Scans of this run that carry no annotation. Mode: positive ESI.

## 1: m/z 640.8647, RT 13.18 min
m/z|RelativeIntensity
639.358|0.06
624.343|0.05
623.383|0.11
622.664|0.04
622.191|0.03
597.274|0.04
595.231|0.07
513.281|0.04
382.960|0.03
358.129|0.04
346.193|0.03
341.022|0.03
311.082|0.07
285.040|0.07
284.160|0.19
283.088|1.00
269.101|0.04
227.190|0.04

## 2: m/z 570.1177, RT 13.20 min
m/z|RelativeIntensity
554.701|0.04
553.265|0.16
552.370|0.31
551.257|0.42
550.502|0.11
511.185|0.05
489.178|0.04
478.366|0.08
396.983|0.05
383.015|0.05
377.147|0.04
371.114|0.05
313.270|0.06
312.102|0.32
311.145|1.00
284.112|0.30
283.151|0.34
227.006|0.06

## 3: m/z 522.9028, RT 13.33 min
m/z|RelativeIntensity
300.257|0.02
299.226|0.19
298.218|1.00
296.279|0.03
271.214|0.11
270.204|0.68
268.189|0.03

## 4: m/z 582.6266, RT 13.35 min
m/z|RelativeIntensity
566.222|0.03
565.279|0.09
564.432|0.14
563.317|0.05
548.614|0.04
535.133|0.03
502.194|0.05
499.187|0.07
469.111|0.03
454.835|0.03
339.188|0.05
316.256|0.06
312.150|0.22
311.169|1.00
299.192|0.14
298.131|0.85
283.157|0.07
270.037|0.05

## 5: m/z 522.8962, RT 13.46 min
m/z|RelativeIntensity
507.315|0.07
507.005|0.06
506.148|0.06
488.178|0.07
477.333|0.11
475.049|0.05
448.180|0.07
435.110|0.06
359.084|0.06
338.980|0.10
298.208|1.00
296.291|0.09
271.108|0.17
270.173|0.52
268.303|0.08
260.928|0.05
220.963|0.05
209.960|0.05

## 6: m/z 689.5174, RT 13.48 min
m/z|RelativeIntensity
687.481|1.00
672.479|0.30
671.353|0.42
670.482|0.41
669.418|0.21
643.395|0.24
615.362|0.23
607.194|0.19
571.334|0.18
559.337|0.20
549.299|0.51
545.316|0.20
531.260|0.28
516.335|0.31
515.255|0.49
435.018|0.18
415.095|0.26
405.062|0.43

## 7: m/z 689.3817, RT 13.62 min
m/z|RelativeIntensity
687.453|1.00
672.468|0.11
671.515|0.14
670.298|0.08
669.543|0.13
608.316|0.17
607.385|0.39
564.149|0.11
563.200|0.30
561.249|0.08
549.329|0.18
517.247|0.08
508.128|0.26
507.201|0.81
408.115|0.09
404.943|0.15
380.931|0.12
367.168|0.09

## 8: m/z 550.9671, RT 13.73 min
m/z|RelativeIntensity
532.403|0.03
506.210|0.05
505.152|0.03
479.120|0.12
424.990|0.04
401.928|0.04
339.055|0.04
338.872|0.04
299.250|0.18
298.244|1.00
297.168|0.04
296.303|0.04
283.023|0.04
270.022|0.04
238.968|0.05
220.892|0.03
189.023|0.04
177.068|0.05

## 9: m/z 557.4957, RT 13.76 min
m/z|RelativeIntensity
541.478|0.47
539.268|0.65
537.303|0.46
523.522|0.56
512.491|0.77
475.069|0.49
473.093|0.43
457.053|0.71
455.214|0.41
452.054|0.42
451.303|0.41
371.046|1.00
360.147|0.59
328.972|0.45
328.084|0.71
312.223|0.84
272.116|0.47
156.928|0.57

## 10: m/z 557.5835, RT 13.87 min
m/z|RelativeIntensity
555.357|0.65
540.974|0.94
540.186|0.77
539.278|0.49
538.425|0.76
513.147|0.58
482.178|1.00
476.084|0.77
470.241|0.87
430.897|0.49
371.022|0.57
357.147|0.41
341.148|0.41
332.932|0.78
311.053|0.47
284.059|0.65
272.022|0.39
263.011|0.50

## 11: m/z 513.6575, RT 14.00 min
m/z|RelativeIntensity
511.290|1.00
496.136|0.88
495.412|0.36
494.825|0.51
494.240|0.72
493.087|0.54
481.277|0.34
478.240|0.38
469.291|0.73
327.974|0.52
327.016|0.58
312.022|0.33
301.116|0.34
268.866|0.36
261.004|0.48
258.085|0.44
215.147|0.62
190.085|0.58

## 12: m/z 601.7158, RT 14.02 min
m/z|RelativeIntensity
585.519|0.12
583.449|0.39
582.506|1.00
582.062|0.04
565.383|0.04
564.532|0.11
557.416|0.04
538.210|0.05
518.996|0.05
491.116|0.05
487.067|0.05
430.214|0.06
364.247|0.06
348.991|0.05
331.085|0.04
321.303|0.05
282.235|0.06
204.959|0.04

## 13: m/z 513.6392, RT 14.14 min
m/z|RelativeIntensity
497.121|0.37
496.866|0.41
495.219|0.56
470.078|0.40
469.120|0.31
455.209|0.35
434.848|1.00
388.897|0.32
290.116|0.37
283.113|0.43
261.896|0.28
256.094|0.81
251.022|0.35
242.084|0.33
229.772|0.26
228.927|0.80
204.991|0.26
189.085|0.74

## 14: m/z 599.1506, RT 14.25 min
m/z|RelativeIntensity
582.397|0.38
582.230|0.52
581.303|1.00
580.292|0.37
579.993|0.35
579.455|0.52
534.272|0.34
519.317|0.52
518.061|0.43
515.073|0.36
476.101|0.92
457.160|0.72
455.142|0.42
439.149|0.37
415.071|0.57
311.131|0.54
283.001|0.40
255.188|0.31

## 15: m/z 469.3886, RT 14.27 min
m/z|RelativeIntensity
452.272|0.34
450.837|0.52
450.391|0.49
424.084|0.14
369.234|0.18
368.139|1.00
356.929|0.21
312.388|0.60
312.093|0.14
310.178|0.17
298.178|0.20
286.085|0.20
282.272|0.52
271.147|0.18
270.109|0.28
259.209|0.16
216.991|0.12
164.116|0.52

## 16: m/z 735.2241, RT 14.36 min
m/z|RelativeIntensity
733.543|0.08
732.550|0.06
731.517|0.06
655.337|0.06
654.315|0.30
653.356|0.87
652.772|0.05
533.201|0.08
520.252|0.17
519.218|0.59
518.354|0.06
517.223|0.08
515.247|0.05
503.312|0.08
502.229|0.38
501.248|1.00
386.142|0.09
385.151|0.32

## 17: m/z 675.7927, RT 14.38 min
m/z|RelativeIntensity
673.370|0.26
672.450|0.09
658.272|0.14
657.318|0.36
655.468|0.09
645.358|0.16
594.159|0.09
593.255|0.09
592.290|0.08
591.153|0.10
584.318|0.07
542.263|0.34
541.253|1.00
420.027|0.09
418.969|0.53
390.047|0.24
388.951|0.72
284.925|0.10

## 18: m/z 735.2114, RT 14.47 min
m/z|RelativeIntensity
733.525|0.13
732.489|0.06
731.501|0.18
730.482|0.07
729.552|0.08
655.146|0.09
654.315|0.37
653.891|0.05
653.321|1.00
520.206|0.23
519.205|0.45
518.376|0.05
517.207|0.05
503.147|0.06
502.219|0.24
501.212|0.65
386.045|0.05
385.124|0.25

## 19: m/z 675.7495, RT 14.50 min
m/z|RelativeIntensity
658.450|0.31
658.238|0.38
657.389|0.34
656.368|0.67
645.396|0.31
630.491|0.56
594.146|0.31
593.255|1.00
555.278|0.91
542.258|0.35
541.063|0.50
511.039|0.38
489.236|0.41
419.026|0.65
403.028|0.58
388.948|0.41
335.971|0.64
286.928|0.30

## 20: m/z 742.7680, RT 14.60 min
m/z|RelativeIntensity
664.368|0.11
663.402|1.00
608.324|0.06
607.359|0.13

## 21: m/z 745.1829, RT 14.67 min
m/z|RelativeIntensity
676.365|0.02
675.405|0.02
666.390|0.03
665.349|0.12
664.342|0.37
663.396|1.00
608.376|0.02
607.275|0.09
551.198|0.03

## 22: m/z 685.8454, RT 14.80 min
m/z|RelativeIntensity
683.351|1.00
668.357|0.21
667.589|0.41
666.687|0.29
665.582|0.34
653.432|0.18
649.344|0.21
605.647|0.30
602.808|0.26
563.397|0.16
532.195|0.30
527.303|0.19
515.025|0.24
495.273|0.30
489.273|0.19
444.245|0.21
387.055|0.24
318.992|0.17

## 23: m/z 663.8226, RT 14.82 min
m/z|RelativeIntensity
661.423|0.05
609.338|0.04
608.275|0.29
607.290|1.00
553.241|0.05
552.209|0.31
551.235|0.71
497.169|0.04
496.127|0.11
495.149|0.21

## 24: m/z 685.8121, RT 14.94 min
m/z|RelativeIntensity
684.276|0.69
667.382|0.83
653.488|0.66
639.167|0.71
599.334|0.70
598.272|0.72
585.084|0.85
569.272|0.83
541.356|0.67
537.241|0.75
513.241|0.69
503.131|0.79
455.179|0.65
429.950|0.67
429.030|1.00
405.244|0.68
402.084|0.67
329.115|0.85

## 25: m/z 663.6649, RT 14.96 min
m/z|RelativeIntensity
661.511|0.06
617.995|0.03
609.365|0.03
608.272|0.25
607.272|1.00
580.314|0.03
553.801|0.02
552.208|0.37
551.194|0.71
549.194|0.06
497.087|0.04
496.134|0.13
495.117|0.17
481.019|0.02
381.082|0.03
336.163|0.02

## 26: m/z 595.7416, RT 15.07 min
m/z|RelativeIntensity
577.306|0.43
523.991|0.47
517.089|0.52
515.116|0.36
509.108|0.41
469.029|0.74
463.116|0.45
413.314|0.69
395.241|0.36
383.084|0.35
380.898|0.61
364.053|0.39
355.178|0.46
339.991|0.49
330.209|0.48
314.969|1.00
310.116|0.37
308.897|0.39

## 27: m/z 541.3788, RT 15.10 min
m/z|RelativeIntensity
539.430|0.31
539.241|0.26
524.335|0.22
523.256|0.99
522.430|1.00
513.397|0.19
504.989|0.30
463.085|0.21
461.022|0.31
341.022|0.27
328.061|0.19
326.964|0.59
318.866|0.20
311.175|0.31
299.053|0.30
287.897|0.35
283.113|0.62
271.210|0.24

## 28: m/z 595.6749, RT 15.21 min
m/z|RelativeIntensity
578.125|0.53
551.300|0.42
547.809|0.33
534.084|0.28
514.271|0.95
512.303|0.42
510.100|0.64
509.129|0.85
415.298|0.35
413.106|0.56
412.116|0.31
399.084|1.00
370.210|0.39
366.959|0.63
363.959|0.29
331.959|0.28
326.054|0.46
314.967|0.28

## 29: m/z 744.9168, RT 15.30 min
m/z|RelativeIntensity
743.173|0.04
742.653|0.08
741.646|0.03
739.397|0.03
728.523|0.03
667.182|0.06
665.345|0.38
664.376|0.89
663.394|1.00
642.366|0.03
610.366|0.04
608.440|0.06
607.993|0.03
607.331|0.22
574.334|0.05
489.260|0.04
481.147|0.05
464.366|0.03

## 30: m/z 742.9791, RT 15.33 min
m/z|RelativeIntensity
740.423|0.03
725.023|0.02
724.451|0.02
719.462|0.02
665.320|0.03
664.375|0.48
663.364|1.00
608.273|0.11
607.300|0.19

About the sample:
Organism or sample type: Fungi
Instrument: amaZon X
Preparation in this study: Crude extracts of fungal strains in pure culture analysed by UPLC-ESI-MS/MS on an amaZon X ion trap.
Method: UPLC-ESI-MS/MS, amaZon X
Material: crude extract of pure fungal culture
Setting: root endosphere isolate
Project: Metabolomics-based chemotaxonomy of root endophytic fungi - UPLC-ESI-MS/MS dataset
